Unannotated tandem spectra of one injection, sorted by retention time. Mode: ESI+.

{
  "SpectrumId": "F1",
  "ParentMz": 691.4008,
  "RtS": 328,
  "ions": [[155.082, 13], [199.108, 11], [215.138, 100], [216.141, 13], [227.102, 18], [272.160, 61], [273.163, 9], [280.164, 18], [308.159, 12], [342.181, 9], [344.181, 40], [345.184, 8], [385.243, 23], [393.249, 38], [394.254, 10], [421.244, 34], [422.247, 9], [455.266, 12], [478.265, 63], [479.268, 15], [583.323, 33], [584.326, 12]]
}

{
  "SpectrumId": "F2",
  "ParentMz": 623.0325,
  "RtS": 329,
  "ions": [[289.943, 5], [331.954, 10], [351.960, 9], [353.953, 5], [393.971, 21], [413.976, 11], [415.973, 12], [455.986, 16], [457.986, 6], [475.994, 19], [477.989, 34], [478.990, 4], [540.005, 94], [541.008, 10], [558.016, 32], [559.016, 5], [623.030, 100]]
}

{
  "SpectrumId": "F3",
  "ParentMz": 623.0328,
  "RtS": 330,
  "ions": [[269.936, 4], [289.943, 6], [291.940, 4], [329.958, 4], [331.954, 9], [351.958, 7], [353.957, 5], [393.971, 18], [395.969, 4], [413.977, 12], [415.972, 12], [455.988, 19], [457.984, 6], [475.992, 25], [477.990, 34], [478.985, 5], [540.006, 100], [541.008, 11], [558.016, 31], [623.031, 94]]
}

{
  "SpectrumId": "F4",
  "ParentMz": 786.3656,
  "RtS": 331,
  "ions": [[183.149, 4], [211.145, 5], [213.086, 45], [215.140, 10], [226.118, 5], [227.105, 4], [229.154, 100], [230.114, 8], [230.156, 11], [244.129, 11], [245.114, 8], [247.107, 4], [256.131, 5], [284.123, 28], [340.161, 4], [344.182, 6], [487.178, 18], [488.187, 5], [512.269, 9], [558.222, 5]]
}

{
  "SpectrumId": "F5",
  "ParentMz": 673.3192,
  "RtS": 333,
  "ions": [[147.076, 15], [227.104, 6], [229.154, 6], [244.129, 100], [245.129, 11], [267.134, 23]]
}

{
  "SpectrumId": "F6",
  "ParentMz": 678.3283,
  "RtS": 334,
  "ions": [[167.081, 7], [183.149, 5], [185.091, 7], [199.071, 22], [212.102, 17], [229.154, 100], [230.157, 13], [244.129, 22], [245.131, 6], [270.107, 11], [309.147, 6], [314.150, 6], [367.160, 6], [436.181, 5], [440.249, 21], [441.254, 4], [516.213, 6], [534.219, 21], [535.219, 6], [619.302, 5], [647.301, 11], [648.304, 4]]
}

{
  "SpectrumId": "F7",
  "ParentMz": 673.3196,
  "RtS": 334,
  "ions": [[147.076, 16], [227.102, 7], [244.128, 100], [245.132, 14], [267.134, 26]]
}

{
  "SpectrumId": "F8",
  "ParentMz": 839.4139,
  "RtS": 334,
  "ions": [[155.081, 12], [213.161, 8], [215.139, 11], [229.153, 16], [244.129, 12], [245.111, 19], [247.129, 8], [256.127, 9], [284.123, 100], [285.128, 16], [344.179, 7], [369.213, 28], [397.208, 72], [398.211, 14], [468.282, 8], [480.212, 10], [496.273, 29], [497.278, 8], [583.323, 9], [593.292, 7], [643.328, 71], [644.333, 25]]
}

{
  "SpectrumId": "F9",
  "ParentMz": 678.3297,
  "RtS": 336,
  "ions": [[147.077, 9], [167.080, 8], [183.149, 8], [185.092, 7], [199.071, 18], [211.143, 9], [212.103, 16], [217.119, 6], [229.155, 100], [230.115, 14], [230.157, 7], [244.129, 55], [245.130, 26], [246.138, 11], [267.132, 7], [270.111, 8], [314.152, 6], [341.180, 11], [404.135, 11], [440.251, 17], [534.218, 21], [647.307, 13]]
}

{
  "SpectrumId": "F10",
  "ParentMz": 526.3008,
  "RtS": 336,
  "ions": [[148.061, 10], [171.092, 12], [181.096, 10], [183.147, 8], [197.128, 7], [199.080, 7], [215.140, 34], [227.153, 29], [229.154, 100], [230.155, 12], [244.129, 20], [245.113, 13], [253.081, 21], [264.132, 6], [267.136, 19], [268.145, 8], [284.173, 7], [312.171, 26], [395.226, 24], [413.220, 15], [522.304, 11], [526.300, 12]]
}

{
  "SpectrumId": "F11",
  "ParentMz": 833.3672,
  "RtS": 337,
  "ions": [[136.075, 7], [185.091, 10], [225.123, 6], [229.153, 8], [244.130, 7], [245.114, 4], [260.124, 100], [261.125, 14], [340.150, 35], [341.152, 5], [383.192, 19], [411.188, 46], [412.190, 11], [423.186, 5], [546.255, 6], [574.254, 6]]
}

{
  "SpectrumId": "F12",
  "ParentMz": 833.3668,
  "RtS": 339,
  "ions": [[136.075, 23], [185.090, 11], [197.127, 10], [211.141, 7], [215.137, 9], [225.121, 7], [226.122, 7], [229.153, 24], [230.112, 14], [244.126, 20], [245.118, 9], [260.123, 100], [261.125, 20], [326.207, 15], [340.149, 35], [341.151, 8], [344.179, 6], [383.189, 22], [411.187, 58], [412.190, 14], [423.185, 10], [574.250, 12]]
}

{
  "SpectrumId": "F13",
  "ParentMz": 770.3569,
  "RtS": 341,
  "ions": [[203.102, 6], [213.086, 7], [230.113, 100], [231.116, 9], [244.130, 7], [312.191, 5], [329.098, 27], [329.182, 5], [411.190, 5], [414.186, 7], [442.182, 27], [443.185, 6]]
}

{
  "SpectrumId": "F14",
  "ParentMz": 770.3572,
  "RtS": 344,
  "ions": [[102.055, 4], [133.059, 5], [136.076, 6], [183.151, 5], [203.101, 18], [211.144, 4], [213.087, 7], [229.155, 12], [230.113, 100], [231.116, 11], [244.132, 6], [245.115, 5], [329.098, 38], [329.179, 5], [330.101, 8], [340.151, 11], [383.192, 4], [411.187, 13], [414.189, 10], [442.181, 36], [443.187, 8], [541.246, 7]]
}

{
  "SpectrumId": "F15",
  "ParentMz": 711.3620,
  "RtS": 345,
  "ions": [[212.140, 9], [226.119, 11], [229.154, 30], [230.114, 10], [244.128, 29], [245.128, 8], [278.152, 8], [296.159, 9], [323.172, 16], [331.161, 26], [391.236, 7], [428.213, 100], [429.216, 22], [440.253, 11], [526.270, 7], [575.275, 8], [599.317, 14], [617.326, 9], [673.336, 21], [674.340, 8], [698.383, 15], [709.316, 19]]
}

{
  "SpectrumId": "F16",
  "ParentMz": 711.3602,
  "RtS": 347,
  "ions": [[209.092, 8], [226.118, 15], [229.154, 33], [230.114, 11], [244.128, 14], [278.150, 10], [296.159, 10], [323.170, 20], [331.162, 23], [332.160, 8], [391.231, 11], [419.224, 9], [428.213, 100], [429.216, 25], [440.250, 10], [599.317, 10], [617.326, 8], [673.333, 26], [674.338, 8], [698.386, 18], [699.387, 8], [709.315, 45]]
}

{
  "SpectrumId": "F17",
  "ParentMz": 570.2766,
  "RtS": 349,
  "ions": [[136.075, 4], [155.082, 5], [183.147, 4], [187.107, 6], [198.086, 10], [213.087, 19], [214.099, 6], [215.137, 7], [217.130, 9], [226.116, 6], [227.116, 6], [229.154, 33], [230.113, 100], [231.114, 11], [244.126, 5], [274.158, 5], [284.127, 7], [317.156, 5], [412.161, 4]]
}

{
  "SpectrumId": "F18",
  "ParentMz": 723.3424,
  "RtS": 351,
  "ions": [[146.081, 5], [184.107, 5], [212.102, 20], [229.154, 100], [230.114, 4], [230.158, 9], [261.108, 4], [289.102, 14], [309.146, 4], [343.196, 6], [360.138, 19], [423.222, 5], [440.250, 36], [441.253, 9], [516.207, 4], [526.217, 5], [534.218, 15], [535.223, 7], [544.222, 5], [605.253, 4], [647.302, 6], [723.335, 22]]
}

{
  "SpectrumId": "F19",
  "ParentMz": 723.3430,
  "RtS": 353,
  "ions": [[146.081, 6], [183.148, 5], [212.102, 26], [229.154, 100], [230.113, 4], [230.157, 13], [289.103, 18], [309.147, 4], [343.197, 5], [360.140, 19], [423.221, 4], [440.249, 35], [441.257, 9], [516.207, 6], [534.218, 25], [535.218, 6], [605.256, 4], [647.304, 7], [673.281, 6], [723.335, 7]]
}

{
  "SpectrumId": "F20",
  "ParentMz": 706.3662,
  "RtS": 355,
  "ions": [[136.075, 6], [213.087, 5], [229.154, 7], [230.113, 100], [231.116, 10], [245.121, 6], [294.145, 4], [312.156, 9], [332.142, 5], [337.222, 21], [365.217, 25], [366.223, 6], [383.228, 24], [384.231, 6], [399.202, 6], [411.224, 37], [412.226, 10], [574.285, 9], [594.322, 15], [595.327, 6], [609.338, 15], [610.345, 5]]
}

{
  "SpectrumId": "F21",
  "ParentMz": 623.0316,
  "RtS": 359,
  "ions": [[125.992, 5], [229.155, 6], [269.938, 5], [287.949, 4], [289.944, 7], [290.926, 5], [331.955, 12], [333.950, 5], [351.960, 9], [371.965, 4], [393.970, 22], [413.977, 14], [415.973, 15], [455.987, 20], [457.981, 7], [475.992, 24], [477.990, 41], [478.986, 4], [540.006, 100], [541.009, 12], [558.016, 36], [623.031, 91]]
}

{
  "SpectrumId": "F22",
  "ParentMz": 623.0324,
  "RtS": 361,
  "ions": [[289.944, 4], [329.958, 4], [331.954, 10], [333.948, 4], [351.959, 6], [353.956, 5], [373.963, 4], [393.970, 18], [413.977, 14], [415.974, 13], [455.988, 18], [457.982, 5], [475.994, 21], [477.989, 38], [478.987, 4], [540.007, 88], [541.008, 10], [558.018, 31], [623.031, 100]]
}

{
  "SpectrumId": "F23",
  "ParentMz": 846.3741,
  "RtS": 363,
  "ions": [[215.138, 22], [216.098, 34], [217.083, 24], [227.105, 27], [229.156, 43], [230.114, 27], [234.109, 41], [244.131, 39], [245.112, 89], [312.192, 21], [344.182, 24], [360.191, 20], [453.246, 25], [573.286, 24], [583.321, 30], [595.273, 30], [670.341, 100], [671.343, 37], [693.245, 35], [694.253, 22], [757.369, 36], [827.427, 20]]
}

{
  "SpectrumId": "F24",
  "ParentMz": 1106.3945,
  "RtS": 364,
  "ions": [[227.106, 14], [229.122, 12], [229.154, 19], [244.129, 29], [245.110, 32], [344.182, 100], [345.184, 19], [440.249, 12], [583.319, 18], [584.329, 11], [592.225, 23], [661.244, 17], [762.303, 12], [808.299, 13], [891.341, 13], [926.494, 24], [927.513, 12], [989.313, 14], [990.397, 14], [1008.421, 49], [1009.418, 16], [1106.392, 100]]
}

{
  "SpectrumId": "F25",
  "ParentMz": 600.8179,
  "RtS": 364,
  "ions": [[136.074, 15], [155.082, 11], [183.149, 21], [211.142, 26], [217.133, 14], [229.154, 92], [230.113, 8], [230.158, 9], [245.134, 28], [247.119, 23], [275.113, 14], [286.177, 20], [294.146, 8], [312.153, 15], [337.223, 9], [360.191, 10], [372.166, 8], [383.228, 100], [384.231, 19], [399.202, 10], [411.222, 32], [412.225, 9]]
}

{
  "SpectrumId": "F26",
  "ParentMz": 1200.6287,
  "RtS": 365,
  "ions": [[229.155, 12], [286.177, 6], [383.229, 100], [384.231, 22], [399.202, 8], [408.192, 4], [411.223, 18], [574.287, 22], [575.290, 8], [627.349, 70], [628.354, 25], [629.354, 6], [790.412, 15], [791.414, 7], [818.405, 6]]
}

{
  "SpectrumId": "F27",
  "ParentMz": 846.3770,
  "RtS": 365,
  "ions": [[216.097, 18], [217.081, 13], [227.104, 13], [228.135, 12], [229.153, 19], [230.111, 17], [234.108, 45], [244.130, 19], [245.114, 100], [246.114, 18], [340.158, 19], [347.194, 11], [437.239, 14], [453.249, 13], [583.326, 25], [595.273, 20], [670.342, 57], [671.344, 23], [675.236, 11], [681.356, 13], [693.250, 28], [757.375, 22]]
}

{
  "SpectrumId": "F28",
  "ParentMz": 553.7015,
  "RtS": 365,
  "ions": [[102.056, 36], [173.127, 100], [184.076, 14], [198.093, 15], [199.071, 19], [201.125, 21], [211.141, 17], [215.137, 65], [216.141, 16], [227.099, 14], [229.117, 36], [229.155, 93], [234.083, 16], [235.070, 15], [244.128, 29], [245.126, 21], [254.112, 16], [255.115, 14], [263.068, 31], [277.081, 25], [282.110, 22], [392.106, 18]]
}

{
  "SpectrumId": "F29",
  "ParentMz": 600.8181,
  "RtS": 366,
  "ions": [[116.069, 15], [136.076, 12], [183.148, 44], [185.166, 12], [211.143, 56], [212.149, 14], [217.132, 13], [229.154, 88], [244.130, 11], [245.139, 100], [246.141, 11], [247.121, 26], [263.139, 13], [273.135, 40], [275.111, 24], [286.175, 23], [312.156, 16], [326.208, 29], [360.194, 26], [383.229, 93], [384.231, 22], [411.223, 28]]
}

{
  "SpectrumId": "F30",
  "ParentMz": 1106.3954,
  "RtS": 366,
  "ions": [[227.103, 27], [229.158, 13], [244.129, 13], [245.110, 25], [326.206, 13], [344.180, 100], [345.187, 19], [392.116, 16], [455.262, 11], [463.189, 14], [472.236, 11], [583.320, 47], [584.321, 19], [592.229, 18], [638.350, 11], [891.339, 12], [926.490, 38], [927.495, 22], [989.329, 14], [1008.430, 29], [1009.414, 18], [1106.393, 80]]
}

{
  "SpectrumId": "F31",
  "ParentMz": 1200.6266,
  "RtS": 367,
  "ions": [[229.152, 17], [244.125, 6], [245.119, 6], [286.176, 7], [344.182, 12], [360.191, 5], [383.228, 100], [384.230, 24], [399.206, 9], [400.207, 5], [411.221, 23], [412.223, 7], [440.258, 5], [574.286, 19], [583.325, 8], [627.349, 58], [628.350, 18], [629.348, 5], [790.404, 11], [791.414, 8], [818.410, 6], [1200.620, 5]]
}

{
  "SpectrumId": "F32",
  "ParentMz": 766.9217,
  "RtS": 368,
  "ions": [[169.133, 20], [199.108, 8], [227.101, 30], [229.154, 10], [244.128, 10], [296.197, 9], [310.138, 15], [342.181, 12], [344.180, 99], [345.183, 16], [381.211, 28], [409.207, 80], [410.210, 19], [455.265, 17], [480.281, 27], [508.274, 100], [509.278, 27], [583.321, 67], [584.326, 24], [607.344, 33], [608.343, 11], [682.391, 9]]
}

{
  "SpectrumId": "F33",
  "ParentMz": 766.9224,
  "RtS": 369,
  "ions": [[169.134, 17], [227.103, 36], [229.119, 11], [229.154, 24], [244.129, 34], [245.116, 14], [310.139, 21], [342.180, 12], [344.181, 100], [345.183, 13], [381.213, 41], [409.207, 94], [410.211, 17], [440.250, 10], [455.265, 19], [480.282, 21], [508.275, 92], [509.279, 24], [583.324, 70], [584.326, 28], [607.344, 31], [608.348, 15]]
}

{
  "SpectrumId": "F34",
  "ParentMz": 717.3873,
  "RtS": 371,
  "ions": [[169.133, 16], [229.154, 14], [244.129, 6], [245.076, 18], [245.113, 100], [246.115, 12], [310.139, 16], [342.180, 11], [381.213, 21], [409.209, 45], [410.209, 10], [455.266, 14], [457.154, 16], [480.278, 13], [508.275, 39], [509.281, 12], [583.323, 43], [584.325, 15], [586.196, 7], [607.342, 11], [608.347, 6], [682.392, 6]]
}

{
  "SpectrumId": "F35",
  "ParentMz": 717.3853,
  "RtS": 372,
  "ions": [[169.132, 8], [229.154, 26], [243.136, 9], [245.076, 42], [245.113, 100], [246.115, 10], [261.144, 10], [310.138, 15], [324.116, 8], [342.131, 11], [342.180, 8], [381.214, 17], [409.208, 31], [410.208, 12], [455.265, 10], [457.158, 31], [508.276, 36], [509.281, 11], [583.323, 33], [584.326, 12], [586.198, 16], [607.345, 10]]
}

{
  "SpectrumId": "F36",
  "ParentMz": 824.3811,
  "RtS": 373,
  "ions": [[212.102, 16], [215.139, 12], [217.081, 9], [229.154, 100], [230.111, 10], [230.157, 15], [244.130, 13], [275.101, 8], [288.119, 8], [344.184, 10], [358.136, 10], [376.151, 10], [437.200, 9], [440.249, 58], [441.250, 17], [473.165, 19], [491.177, 54], [492.179, 19], [534.217, 23], [562.214, 33], [563.212, 10], [647.300, 12]]
}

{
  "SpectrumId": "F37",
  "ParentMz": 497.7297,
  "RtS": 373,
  "ions": [[116.070, 100], [136.074, 45], [147.074, 14], [183.153, 14], [185.057, 18], [215.138, 12], [217.134, 11], [229.154, 26], [230.078, 12], [231.058, 16], [233.128, 48], [244.091, 29], [248.085, 18], [261.123, 15], [261.156, 12], [284.126, 11], [328.125, 11], [359.119, 38], [360.121, 16], [478.202, 16], [489.171, 14], [495.222, 14]]
}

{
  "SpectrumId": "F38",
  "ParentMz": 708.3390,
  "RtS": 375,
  "ions": [[167.083, 6], [212.103, 22], [215.137, 7], [229.154, 100], [230.114, 15], [230.157, 14], [241.083, 45], [242.084, 6], [244.124, 8], [245.113, 24], [259.092, 25], [302.134, 9], [330.128, 24], [343.197, 7], [440.247, 38], [441.252, 11], [452.180, 7], [516.210, 7], [534.219, 20], [583.328, 7], [647.301, 14], [706.337, 6]]
}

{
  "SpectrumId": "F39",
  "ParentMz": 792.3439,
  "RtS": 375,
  "ions": [[136.075, 18], [169.135, 6], [197.129, 20], [203.102, 100], [204.106, 9], [212.102, 6], [215.139, 6], [227.101, 7], [229.156, 16], [230.111, 6], [244.129, 36], [245.116, 20], [263.136, 19], [303.135, 8], [326.173, 23], [338.132, 21], [366.166, 7], [402.205, 6], [409.171, 39], [410.176, 9], [493.228, 6], [569.288, 7]]
}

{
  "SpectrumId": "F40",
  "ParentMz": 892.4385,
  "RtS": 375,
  "ions": [[205.096, 18], [222.123, 100], [223.106, 12], [223.127, 13], [229.152, 34], [230.113, 20], [244.129, 38], [245.115, 36], [250.117, 60], [284.121, 25], [285.122, 11], [344.182, 18], [369.212, 18], [383.230, 11], [397.207, 48], [398.210, 12], [496.275, 29], [497.279, 11], [583.319, 16], [643.327, 78], [644.337, 23], [645.341, 10]]
}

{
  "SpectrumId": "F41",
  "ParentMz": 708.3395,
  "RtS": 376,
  "ions": [[167.078, 8], [212.103, 26], [229.154, 100], [230.115, 21], [230.160, 11], [241.081, 46], [242.084, 8], [244.130, 11], [245.075, 7], [245.111, 28], [259.094, 23], [302.137, 11], [330.130, 22], [331.134, 8], [343.195, 8], [440.252, 35], [441.256, 13], [452.182, 10], [534.218, 21], [535.222, 7], [583.327, 11], [647.304, 13]]
}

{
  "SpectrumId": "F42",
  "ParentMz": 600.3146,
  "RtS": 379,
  "ions": [[183.150, 30], [199.110, 8], [211.142, 28], [213.089, 8], [227.117, 10], [229.156, 23], [244.097, 100], [244.127, 17], [245.101, 22], [245.138, 19], [247.119, 70], [248.120, 11], [255.113, 22], [263.139, 45], [264.141, 8], [275.114, 57], [276.116, 9], [283.110, 21], [284.111, 12], [343.163, 40], [360.188, 26], [372.170, 25]]
}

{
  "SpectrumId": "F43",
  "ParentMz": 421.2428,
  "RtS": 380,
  "ions": [[151.123, 56], [152.125, 6], [179.119, 22], [180.119, 5], [207.113, 100], [208.115, 11], [215.139, 38]]
}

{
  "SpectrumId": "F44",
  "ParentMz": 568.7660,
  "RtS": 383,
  "ions": [[141.101, 13], [155.082, 10], [169.096, 13], [186.122, 100], [197.133, 9], [201.123, 28], [214.117, 19], [215.136, 11], [229.118, 9], [229.154, 11], [230.113, 17], [244.129, 14], [266.149, 12], [284.123, 49], [285.127, 9], [300.154, 9], [312.154, 31], [369.212, 19], [397.207, 29], [398.212, 9], [429.232, 9], [496.278, 12]]
}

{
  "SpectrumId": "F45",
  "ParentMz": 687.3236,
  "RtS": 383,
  "ions": [[116.070, 9], [167.078, 11], [211.144, 8], [212.102, 19], [215.139, 10], [217.082, 8], [217.117, 7], [229.153, 100], [230.113, 24], [230.156, 13], [244.091, 10], [244.129, 19], [245.113, 48], [360.187, 11], [406.194, 11], [428.205, 13], [440.254, 16], [441.252, 8], [453.161, 9], [534.217, 15], [583.315, 8], [600.227, 7]]
}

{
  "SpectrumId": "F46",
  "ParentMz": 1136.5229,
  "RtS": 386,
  "ions": [[284.123, 18], [397.209, 35], [398.215, 10], [496.279, 25], [497.239, 7], [497.285, 7], [527.213, 7], [610.318, 23], [611.329, 12], [625.319, 16], [640.297, 8], [709.388, 22], [710.391, 7], [825.436, 52], [826.437, 27], [827.438, 9], [923.414, 72], [924.414, 47], [925.415, 11], [1038.543, 30], [1039.545, 23], [1136.522, 100]]
}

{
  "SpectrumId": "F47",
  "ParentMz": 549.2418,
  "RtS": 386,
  "ions": [[101.070, 8], [130.049, 6], [133.060, 7], [147.076, 11], [183.150, 12], [198.089, 10], [213.089, 19], [229.154, 100], [241.081, 32], [244.090, 25], [244.130, 8], [258.106, 15], [355.125, 13], [369.141, 20], [370.146, 7], [373.133, 9], [438.158, 13], [483.180, 6], [484.170, 7], [501.196, 10], [533.234, 14], [547.283, 9]]
}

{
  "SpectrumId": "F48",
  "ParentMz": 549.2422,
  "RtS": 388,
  "ions": [[129.066, 8], [183.147, 8], [198.086, 10], [213.088, 13], [225.088, 8], [229.153, 100], [230.157, 19], [240.098, 10], [241.084, 26], [244.092, 25], [251.138, 9], [255.112, 10], [258.108, 13], [355.127, 17], [369.141, 20], [373.138, 10], [420.152, 16], [438.164, 24], [439.163, 9], [484.174, 8], [501.192, 14], [533.238, 27]]
}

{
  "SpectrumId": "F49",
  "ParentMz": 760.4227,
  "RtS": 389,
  "ions": [[147.077, 11], [180.103, 4], [227.103, 6], [229.154, 6], [244.129, 100], [245.129, 11], [265.191, 12], [293.187, 42], [294.189, 9], [321.181, 37], [322.184, 6], [344.182, 4], [418.233, 24], [489.310, 5], [517.301, 14]]
}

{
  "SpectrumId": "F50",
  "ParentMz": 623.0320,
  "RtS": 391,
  "ions": [[183.149, 8], [211.145, 6], [273.135, 14], [287.948, 4], [289.943, 6], [301.128, 8], [331.954, 11], [351.960, 8], [353.956, 4], [393.971, 22], [395.969, 4], [413.978, 12], [415.973, 14], [455.987, 18], [457.983, 6], [475.995, 19], [477.988, 35], [540.006, 99], [541.007, 10], [558.016, 32], [559.019, 4], [623.032, 100]]
}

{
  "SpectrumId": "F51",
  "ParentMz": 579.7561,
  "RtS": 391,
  "ions": [[127.086, 6], [141.101, 12], [169.096, 15], [186.123, 100], [187.125, 10], [201.122, 13], [208.101, 8], [214.117, 22], [215.134, 5], [229.156, 5], [284.123, 21], [312.155, 11], [369.213, 5], [397.207, 12], [398.210, 8], [496.276, 4]]
}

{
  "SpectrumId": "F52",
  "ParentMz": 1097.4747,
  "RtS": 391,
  "ions": [[229.154, 45], [244.129, 14], [258.108, 16], [337.223, 16], [340.184, 16], [344.183, 28], [357.213, 45], [365.222, 22], [369.138, 28], [373.136, 26], [484.168, 19], [501.194, 61], [583.318, 18], [612.223, 100], [613.229, 21], [629.255, 18], [741.266, 70], [742.271, 22], [758.297, 17], [869.326, 60], [870.333, 28], [1097.478, 15]]
}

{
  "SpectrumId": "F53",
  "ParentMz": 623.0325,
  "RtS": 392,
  "ions": [[183.148, 9], [211.144, 6], [273.135, 14], [289.945, 8], [291.938, 5], [301.127, 9], [331.953, 12], [351.962, 9], [373.964, 4], [393.970, 22], [395.969, 4], [413.978, 12], [415.974, 13], [455.987, 18], [457.983, 5], [475.993, 21], [477.989, 36], [478.990, 5], [540.006, 96], [541.008, 11], [558.016, 35], [623.032, 100]]
}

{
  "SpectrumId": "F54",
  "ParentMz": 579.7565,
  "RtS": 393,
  "ions": [[127.086, 5], [141.100, 9], [155.081, 6], [169.097, 14], [186.123, 100], [187.125, 11], [201.125, 12], [214.120, 16], [215.142, 5], [229.154, 16], [239.141, 9], [284.123, 18], [312.157, 11], [369.217, 7], [397.209, 12], [398.214, 5]]
}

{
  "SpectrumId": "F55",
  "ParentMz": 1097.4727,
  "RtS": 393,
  "ions": [[229.153, 49], [230.113, 23], [337.221, 18], [339.204, 19], [344.181, 27], [355.124, 20], [357.213, 35], [365.219, 22], [369.140, 45], [484.166, 24], [486.254, 21], [501.194, 64], [502.201, 16], [594.326, 32], [612.224, 100], [613.231, 37], [629.254, 26], [741.265, 64], [742.268, 27], [758.304, 27], [869.327, 86], [870.327, 34]]
}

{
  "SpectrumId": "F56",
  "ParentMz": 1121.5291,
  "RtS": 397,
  "ions": [[215.136, 4], [229.154, 8], [230.113, 5], [231.113, 4], [244.129, 7], [337.225, 9], [344.180, 8], [359.159, 4], [365.215, 18], [366.225, 8], [583.326, 6], [584.323, 4], [594.328, 27], [595.327, 15], [596.319, 5], [636.301, 5], [869.324, 4], [926.497, 6], [1104.491, 5], [1105.496, 4], [1119.459, 17], [1121.526, 100]]
}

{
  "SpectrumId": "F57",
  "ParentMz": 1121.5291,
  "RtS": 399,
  "ions": [[229.153, 7], [230.115, 12], [244.130, 11], [245.128, 6], [337.223, 16], [344.184, 11], [359.158, 5], [365.220, 22], [366.222, 6], [397.209, 6], [440.249, 7], [583.315, 15], [594.324, 21], [595.330, 13], [781.452, 6], [825.422, 6], [869.321, 6], [923.394, 5], [926.487, 9], [927.492, 7], [1119.452, 26], [1121.526, 100]]
}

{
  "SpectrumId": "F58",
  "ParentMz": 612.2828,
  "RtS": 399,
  "ions": [[120.081, 12], [147.079, 15], [169.096, 17], [183.115, 14], [186.123, 85], [197.129, 13], [214.116, 36], [215.143, 27], [229.091, 15], [229.154, 32], [239.133, 19], [244.130, 49], [245.112, 19], [266.153, 24], [284.124, 100], [288.161, 20], [289.163, 14], [369.222, 19], [371.153, 16], [397.210, 39], [485.187, 14], [496.270, 14]]
}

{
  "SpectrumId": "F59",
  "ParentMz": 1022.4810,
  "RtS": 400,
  "ions": [[197.128, 9], [227.099, 10], [230.114, 11], [244.131, 10], [284.124, 16], [312.158, 9], [383.191, 16], [397.208, 16], [398.210, 9], [429.235, 10], [440.244, 9], [468.284, 21], [496.276, 64], [497.280, 12], [595.340, 18], [724.393, 11], [825.424, 12], [924.506, 34], [925.510, 29], [1019.484, 48], [1020.492, 42], [1022.480, 100]]
}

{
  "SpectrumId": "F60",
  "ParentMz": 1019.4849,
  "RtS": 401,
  "ions": [[229.156, 40], [244.129, 19], [245.126, 19], [284.122, 21], [342.179, 19], [344.180, 28], [383.191, 43], [383.226, 37], [384.231, 18], [397.206, 27], [468.280, 26], [496.276, 72], [567.355, 16], [583.320, 17], [595.348, 42], [625.324, 15], [724.390, 17], [793.409, 16], [923.435, 15], [924.505, 76], [925.509, 40], [1019.483, 100]]
}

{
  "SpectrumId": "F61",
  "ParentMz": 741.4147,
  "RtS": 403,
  "ions": [[147.074, 11], [151.049, 11], [201.123, 11], [203.101, 10], [212.107, 13], [219.115, 13], [226.118, 12], [227.103, 22], [229.156, 48], [230.115, 38], [230.161, 12], [236.140, 100], [237.124, 14], [237.144, 18], [244.127, 35], [245.114, 39], [264.135, 26], [331.169, 11], [332.163, 13], [344.183, 36], [417.184, 12], [583.321, 20]]
}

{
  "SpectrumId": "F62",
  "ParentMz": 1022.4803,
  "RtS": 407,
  "ions": [[229.151, 7], [284.124, 14], [369.214, 8], [383.192, 26], [397.207, 24], [398.209, 7], [428.141, 6], [468.278, 16], [496.276, 56], [497.280, 16], [567.349, 9], [595.343, 25], [596.345, 14], [625.318, 7], [724.388, 15], [793.403, 9], [825.438, 9], [906.499, 6], [924.501, 48], [925.507, 22], [926.514, 8], [1022.476, 100]]
}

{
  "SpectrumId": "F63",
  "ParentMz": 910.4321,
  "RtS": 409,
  "ions": [[217.085, 2], [227.104, 3], [229.154, 5], [230.112, 4], [230.165, 2], [244.126, 3], [245.112, 2], [261.125, 1], [263.146, 1], [360.166, 1], [365.221, 2], [383.228, 5], [384.231, 5], [385.232, 2], [405.208, 4], [536.240, 2], [583.331, 1], [649.339, 1], [650.337, 2], [797.347, 9], [798.339, 3], [910.430, 100]]
}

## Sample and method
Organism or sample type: Staphylococcus aureus
MS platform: maXis
Material: culture supernatant
Strain: JE2
Extract: methanol-water (4:1)
Medium: BHI broth, anaerobic
Time: day 8
Treatment: monoculture
Study: C.acnes and S.aureus BHI coculture
Keywords: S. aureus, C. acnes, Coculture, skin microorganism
